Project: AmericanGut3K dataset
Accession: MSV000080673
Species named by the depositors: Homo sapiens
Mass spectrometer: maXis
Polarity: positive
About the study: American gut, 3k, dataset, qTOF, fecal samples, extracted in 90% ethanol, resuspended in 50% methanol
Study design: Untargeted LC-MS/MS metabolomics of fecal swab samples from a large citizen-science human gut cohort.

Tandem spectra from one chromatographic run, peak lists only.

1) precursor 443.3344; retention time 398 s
84.0793	41
142.9487	39
221.2278	61
236.0680	53
278.9563	51
304.2001	92
321.0301	41
353.2896	44
367.3225	39
397.1537	39
400.9860	51
404.9804	49
420.0908	61
443.3344	999

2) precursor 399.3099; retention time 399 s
83.0839	33
128.1102	36
180.8918	28
183.0332	27
231.1675	47
237.9222	25
241.0077	29
256.1223	25
271.1484	27
317.2049	25
332.8686	37
353.0191	28
356.2143	37
375.8074	25
377.0006	40
383.2025	24
390.1335	33
397.2285	47
397.2924	25
399.3115	999

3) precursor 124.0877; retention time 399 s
99.9501	106
124.0874	999

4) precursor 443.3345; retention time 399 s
80.9468	32
87.0433	71
90.0646	61
173.0779	71
216.0933	35
258.1834	69
297.2426	34
361.1128	37
416.8766	37
425.8207	63
427.3305	49
443.3354	999

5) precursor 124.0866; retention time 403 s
83.0599	36
124.0860	999

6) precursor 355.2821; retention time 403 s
75.0257	56
77.0039	96
80.9467	59
85.0460	52
86.0997	48
117.0742	94
121.1005	48
215.1774	67
231.1054	46
241.2433	38
286.9941	48
288.1508	67
295.2651	50
319.9095	59
330.9125	38
331.3070	345
331.7404	56
332.1363	44
336.3286	42
349.1088	36
353.2757	69
355.2811	999

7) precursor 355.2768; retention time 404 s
117.0747	517
118.0786	327
133.0914	241
135.0845	172
175.1508	215
196.8621	267
216.1004	172
252.8929	198
271.1835	276
284.2726	241
313.2930	999
331.3005	302
332.3063	284
351.6931	190

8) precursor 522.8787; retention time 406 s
89.0613	560
99.0774	731
117.0938	609
164.9284	999
186.1243	731
200.1440	609
225.0415	512
229.0711	536
283.1737	390
318.8186	804
321.2370	658
360.0424	414
387.2578	682
465.3355	487
482.9664	439
502.1183	463
509.4061	731
521.2783	560

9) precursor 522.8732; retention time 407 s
89.0625	333
133.0837	361
227.2081	416
233.0215	291
234.1539	375
255.1376	375
264.1786	402
316.9764	222
353.8100	222
441.3470	486
485.3141	291
497.8319	305
501.8439	389
509.4070	999
520.2670	624
521.2543	278
521.3428	222

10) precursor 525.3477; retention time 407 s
89.0518	289
99.0385	302
117.0901	460
133.0918	999
157.0964	329
164.9238	250
165.0143	276
165.9984	408
175.0057	460
186.1238	683
186.9097	250
244.1612	289
257.1317	289
258.9799	302
313.2036	289
400.1066	473
429.2920	302
509.3997	762
510.3615	302
510.4299	276
522.8451	368
523.2853	355

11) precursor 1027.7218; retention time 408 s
166.9213	122
175.9739	98
209.0716	159
222.8919	91
260.0173	101
322.2102	128
441.3535	74
694.0190	95
777.1048	64
845.9612	105
1001.4587	122
1023.7944	122
1024.7585	78
1025.6526	122
1027.7156	999

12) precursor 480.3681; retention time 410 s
89.0582	86
101.0708	64
133.0902	134
177.1051	57
182.1193	89
253.0639	111
283.1752	290
301.1444	70
305.0499	99
319.0692	60
356.0753	140
367.3141	115
416.9287	80
421.3572	57
465.3818	64
466.3674	67
477.3109	146
480.3665	999

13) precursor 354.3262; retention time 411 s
77.0024	195
95.0154	467
113.0879	208
135.0836	136
145.1041	208
148.0833	188
165.0900	149
179.1110	149
195.1721	110
204.1348	175
212.8785	156
251.2702	156
269.0962	175
313.2893	513
331.2979	999
332.3081	298
336.3348	234
337.9700	311
349.3090	123
350.3076	136
352.2271	162

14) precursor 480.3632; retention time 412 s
89.0591	149
180.8591	83
283.1721	51
287.9463	92
292.2370	164
293.2283	51
314.0624	54
336.1263	62
346.1232	74
368.8830	98
387.8120	54
442.2836	54
464.5153	56
465.3929	131
466.3788	83
478.3878	65
478.6643	65
480.3646	999

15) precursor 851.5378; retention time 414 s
87.0415	81
133.0761	73
167.0319	78
167.1082	98
173.1188	112
212.0941	59
226.1175	62
241.0689	59
312.9407	59
341.9395	64
399.9898	59
402.9453	73
492.9768	56
498.7099	76
575.3586	73
619.3990	70
631.3924	53
708.9422	56
805.5200	59
814.0667	53
849.2750	112
851.5385	999

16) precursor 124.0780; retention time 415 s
123.0437	26
123.0923	134
124.0400	34
124.0873	999

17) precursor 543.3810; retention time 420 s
90.9751	76
101.0969	105
117.0916	999
118.0955	174
135.1060	108
175.1338	296
176.1369	108
186.1272	95
187.1285	102
215.1461	102
235.0915	164
244.1714	105
310.9542	76
341.2051	79
349.2605	95
452.1386	79
474.8537	82
485.1114	92
486.1059	112
488.3131	76
511.2729	85
526.4067	102

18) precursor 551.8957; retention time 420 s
81.0294	444
117.0901	999
118.1003	684
169.1082	481
186.1319	629
233.1718	943
244.1696	629
251.2074	314
273.1941	351
292.2155	351
368.9532	333
517.0578	574
520.7680	647
532.8488	370
543.8774	629
548.3732	444
549.1711	351

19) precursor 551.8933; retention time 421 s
89.0583	591
107.0844	571
117.0909	877
173.1298	428
175.1315	979
232.8677	571
242.2855	999
244.1613	530
246.0008	591
295.2319	489
295.3156	571
311.2937	428
318.2015	530
331.1956	428
355.2304	387
432.2442	775
472.9604	428
511.2891	449
543.3969	449
545.3727	428
546.5266	469
550.3273	428

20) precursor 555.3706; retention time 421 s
82.0261	624
109.0603	674
157.1060	749
164.9277	724
174.9807	849
175.1258	874
208.1434	999
242.2857	524
243.2952	874
250.9527	574
281.2621	849
329.1824	524
371.1614	524
373.2197	649
382.1713	699
391.3308	524
431.2945	624
491.0211	724
519.2720	524
519.3832	849
540.3405	849
543.8856	799

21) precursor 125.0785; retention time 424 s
83.0581	130
102.9719	92
107.0591	130
116.9721	111
125.0809	999

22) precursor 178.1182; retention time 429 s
119.0506	952
137.1071	418
149.0863	511
149.9419	488
172.1592	999
173.9460	488

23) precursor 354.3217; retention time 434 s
79.0226	88
93.0360	69
95.0166	198
95.0872	91
107.0537	76
113.0285	95
117.0732	113
131.0937	81
135.0415	69
135.0860	78
141.1251	100
143.0908	98
184.1679	66
193.1918	64
230.0916	69
310.3069	130
313.2904	389
329.9705	64
331.3017	999
332.3005	306
333.3032	69
349.3347	66

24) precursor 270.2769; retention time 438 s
88.0747	92
137.1324	71
188.9520	62
211.2104	92
217.9410	68
243.1315	119
243.2419	57
270.2785	999

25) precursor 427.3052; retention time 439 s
124.0336	55
184.8914	64
207.0829	68
275.0331	51
301.1464	43
303.1214	45
336.3091	37
355.2994	51
368.8450	72
385.2511	109
410.9741	45
411.2901	45
427.3021	999

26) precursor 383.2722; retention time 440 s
309.2052	62
316.1605	111
365.2030	55
381.2375	83
383.2751	999

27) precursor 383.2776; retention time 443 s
85.0452	87
128.1064	72
169.1235	57
212.0725	69
236.2445	72
279.1985	72
342.1912	69
349.1081	48
381.2318	157
381.3291	54
383.2752	999

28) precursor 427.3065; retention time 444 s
101.0696	49
206.9184	42
288.9170	73
360.0030	88
371.1613	60
387.2793	57
410.2044	54
425.3384	99
427.3072	999

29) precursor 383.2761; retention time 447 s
135.0726	53
175.1143	109
223.1807	81
226.2317	53
240.7463	53
273.2172	81
281.1129	50
310.8508	67
337.2057	58
381.2180	56
383.2807	999

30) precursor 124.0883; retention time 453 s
79.4317	45
124.0863	999

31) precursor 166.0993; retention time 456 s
103.0382	41
107.0540	60
122.9898	66
124.0872	924
125.0878	124
148.0851	77
166.0974	999

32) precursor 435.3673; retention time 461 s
85.0835	48
98.9844	999
99.1200	57
116.9925	107
267.1729	121
268.1870	48
282.8000	50
283.0761	64
411.2735	64

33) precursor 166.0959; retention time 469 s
123.0846	55
124.0870	476
125.0716	196
149.0949	71
164.1001	55
166.0992	999

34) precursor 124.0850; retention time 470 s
83.0589	25
107.0576	16
124.0861	999

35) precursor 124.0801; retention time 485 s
83.0599	999

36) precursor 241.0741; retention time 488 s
85.1014	999
90.0631	602
100.1100	455
144.9817	264
189.0213	338
198.2159	470
225.0359	323
225.0606	294
231.8717	382
237.8758	455

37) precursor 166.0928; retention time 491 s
84.0426	109
124.0860	999
125.0644	78
148.0829	89

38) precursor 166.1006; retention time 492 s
84.0426	84
85.0258	54
124.0879	999
150.0605	81
166.0988	924

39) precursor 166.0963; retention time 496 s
124.0868	782
125.0770	94
148.0869	146
166.0990	999

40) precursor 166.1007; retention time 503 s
83.0628	88
84.0453	80
124.0857	680
125.0703	156
125.0920	63
126.0689	102
143.9707	66
148.0949	99
151.0143	145
166.0969	999

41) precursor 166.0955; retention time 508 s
83.0617	97
123.0520	59
123.0892	52
124.0873	364
125.0903	135
126.0633	61
143.9932	63
148.0891	200
149.0704	153
166.0977	999

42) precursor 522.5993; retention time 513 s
85.1033	99
101.0931	87
169.0699	68
190.1641	65
190.9053	102
209.0083	71
211.0373	84
231.1517	65
237.2185	65
269.0131	62
284.8075	53
289.8376	93
299.1274	49
317.0031	56
353.2519	59
363.7138	49
407.8307	62
420.1138	68
464.4456	59
496.8374	74
519.3922	87
522.6019	999

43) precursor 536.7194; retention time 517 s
81.0311	327
99.1155	104
175.1339	214
186.1203	138
216.1517	110
223.0617	75
225.0349	66
255.1564	85
268.9549	75
273.1847	163
281.2917	119
282.2803	999
283.2814	151
284.2924	79
292.2244	129
299.2933	69
302.2043	82
347.1938	69
474.3705	63
475.3103	97
497.2859	66
515.8372	85

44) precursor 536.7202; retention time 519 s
87.0465	118
99.0789	99
108.0854	303
115.0744	90
117.0908	383
137.1054	176
145.1006	90
146.1125	158
175.1335	458
186.1195	285
198.9086	139
204.1338	124
215.1445	198
281.2922	111
282.2792	999
284.2832	155
291.2196	195
299.3085	226
351.2715	102
372.0739	102
429.2782	133
453.2502	93

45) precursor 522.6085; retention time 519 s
115.0724	624
140.0679	479
155.1015	354
157.1311	687
164.1000	583
190.9042	999
191.1762	458
210.9139	437
216.1727	603
284.8133	500
318.9769	520
387.1883	645
421.8468	708
441.7977	416
501.3871	395
517.9549	395
520.4539	479
520.5935	333

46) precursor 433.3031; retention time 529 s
98.9836	999
111.1184	41
116.9940	145
159.1151	32
167.9979	57
169.0358	32
180.9846	42
197.9989	26
198.9930	26
205.1928	39
210.9949	31
214.9916	73
216.9967	29
234.9860	27
267.0949	31
267.1733	31
268.1707	44
283.0810	32
311.2947	44
322.1474	30
347.0175	30
430.2747	29

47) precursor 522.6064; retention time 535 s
88.0426	300
95.0516	355
156.0656	233
163.9051	333
190.9003	999
228.1083	333
235.1846	333
270.3148	555
327.2043	211
381.2330	200
451.3139	255
464.9163	244
496.6836	200
503.2937	233
507.4129	178
517.2928	189
519.2731	289
519.3323	178
519.4188	278
520.1950	211
520.5862	378

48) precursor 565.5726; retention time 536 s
175.1327	98
191.0789	68
204.1555	85
248.1957	91
262.9887	70
274.1939	68
281.2994	213
282.2801	950
283.2817	94
299.2763	68
299.3154	102
300.3070	64
310.2670	70
310.3110	999
311.3035	81
327.3417	79
352.7991	106
371.7373	66
375.9282	83
562.3169	117
563.3830	151
565.5719	644

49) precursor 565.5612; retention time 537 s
99.0802	84
115.0790	82
117.0917	338
175.1324	200
185.1174	72
204.1484	66
213.2627	70
233.1791	128
281.2958	101
281.3521	78
282.2788	861
283.2848	111
299.3064	352
309.3291	99
310.3114	999
311.3119	157
327.3355	109
349.2565	87
400.2522	70
562.3625	74
563.3743	113
565.5682	993

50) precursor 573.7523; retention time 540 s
81.0310	130
82.0195	81
99.0841	130
115.0738	76
117.0901	999
137.1046	146
157.1012	79
175.1340	409
176.1350	76
186.1206	89
193.0880	87
215.1435	149
255.1660	157
262.1938	103
291.2143	171
314.2165	84
357.1574	97
362.7873	84
375.9333	76
388.1829	87
487.3250	95
569.2463	89

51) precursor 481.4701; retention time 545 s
87.0253	88
87.0435	82
151.1456	97
198.1838	60
225.2323	129
226.2196	490
243.2426	198
244.2415	75
254.2424	50
258.0862	85
272.2628	91
281.2968	97
282.2789	402
283.1693	82
283.2787	129
299.3018	236
334.1186	57
361.1649	60
404.1282	72
438.9300	75
451.3674	63
481.4728	999

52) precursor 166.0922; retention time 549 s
83.0583	45
84.0445	88
123.0918	34
124.0870	999
125.0795	85
148.0543	45
148.0848	50
149.0710	34
164.0781	30

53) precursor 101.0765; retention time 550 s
100.0736	137
101.0713	999
101.1071	161

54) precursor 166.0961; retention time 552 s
82.0255	30
83.0586	35
84.0454	22
85.0383	33
107.0491	25
122.0867	26
124.0867	550
125.0685	44
125.0853	36
125.1036	64
142.9624	27
148.0924	28
149.0228	26
150.0596	24
166.0972	999

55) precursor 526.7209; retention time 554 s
77.0620	91
84.0424	101
119.0831	85
171.0487	85
188.9095	114
190.9003	999
191.9032	258
192.9030	307
208.9160	428
266.2763	75
281.2561	140
291.8199	91
303.0320	85
308.9644	75
324.8014	95
327.2014	199
388.1242	121
409.7993	95
523.6041	934
524.1876	91
524.8251	85
524.8741	85

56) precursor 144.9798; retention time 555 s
84.0449	23
85.0395	38
87.0181	21
104.0455	150
121.9658	999
122.9683	23
123.9648	21
131.9622	79
144.9812	162

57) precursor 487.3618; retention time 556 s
117.0812	66
123.1139	37
130.0634	39
140.0693	57
149.1345	39
152.0439	53
220.1316	44
225.8239	35
240.0226	46
254.2064	53
275.8494	50
279.2294	48
287.0057	61
317.8498	57
379.2117	83
402.7343	42
409.3892	75
484.4776	72
485.3065	48
485.3490	70
487.3593	999

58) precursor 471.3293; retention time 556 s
115.0475	69
121.0171	53
140.9630	48
234.0429	106
239.0955	58
261.1892	64
287.1161	81
301.0083	55
307.0930	48
311.1212	58
327.9910	60
335.1540	53
371.0697	48
451.4339	48
467.2032	51
468.2501	51
468.3190	115
469.1739	58
469.2015	60
469.3603	76
469.4267	87
471.3287	999

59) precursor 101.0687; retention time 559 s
100.0438	31
100.0755	190
101.0180	30
101.0706	999
101.1040	33

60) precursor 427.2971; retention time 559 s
90.9751	68
113.0623	47
117.0882	92
177.0866	80
180.0769	59
185.8917	62
190.9061	53
193.1245	86
219.0993	59
228.0390	95
307.2271	47
311.3084	47
386.9816	68
425.1842	59
425.2858	163
427.3013	999
